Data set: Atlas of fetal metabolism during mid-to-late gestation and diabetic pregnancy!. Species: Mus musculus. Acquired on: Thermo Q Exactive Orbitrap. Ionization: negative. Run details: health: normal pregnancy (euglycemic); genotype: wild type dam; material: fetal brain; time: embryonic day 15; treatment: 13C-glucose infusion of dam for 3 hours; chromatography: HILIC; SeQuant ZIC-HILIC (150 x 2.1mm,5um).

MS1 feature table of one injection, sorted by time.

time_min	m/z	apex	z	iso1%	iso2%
4.39	273.9848	4.9e4	-	-	-
4.39	390.1144	4.3e4	-	-	-
4.39	281.0352	4.2e4	-	-	-
4.39	366.9624	3.8e4	-	-	-
4.39	136.0681	3.3e4	-	-	-
4.39	334.0261	2.3e4	-	-	-
4.39	142.0859	2.0e4	-	-	-
4.39	211.1078	2.0e4	-	-	-
4.45	92.0454	1.1e5	-	-	-
4.45	279.0383	1.1e5	-	-	-
4.45	130.0465	1.1e5	-	-	-
4.45	92.0375	9.7e4	-	-	-
4.45	287.9890	9.3e4	-	-	-
4.45	291.0886	7.6e4	-	-	-
4.45	130.0802	7.4e4	-	-	-
4.45	145.0128	5.0e4	-	-	-
4.45	451.1457	4.6e4	-	-	-
4.45	188.0601	3.9e4	-	-	-
4.45	278.0698	3.8e4	-	-	-
4.45	229.0925	3.2e4	-	-	-
4.45	230.1136	2.5e4	-	-	-
4.45	227.0917	2.4e4	-	-	-
4.45	375.0219	2.4e4	-	-	-
4.45	167.0526	2.4e4	-	-	-
4.45	159.1207	1.9e4	-	-	-
4.50	92.0365	2.0e5	-	-	-
4.50	130.1024	1.5e5	-	-	-
4.50	270.1012	9.0e4	-	-	-
4.50	304.0517	7.8e4	-	-	-
4.50	174.0759	7.3e4	-	-	-
4.50	131.0830	4.8e4	-	-	-
4.50	132.0902	4.5e4	-	-	-
4.50	217.0516	4.1e4	-	-	-
4.50	398.0865	4.1e4	-	-	-
4.50	160.9481	2.9e4	-	-	-
4.50	272.1078	2.9e4	-	-	-
4.50	197.0209	2.7e4	-	-	-
4.50	305.1360	2.6e4	-	-	-
4.50	170.0807	2.4e4	-	-	-
4.50	243.0867	2.1e4	-	-	-
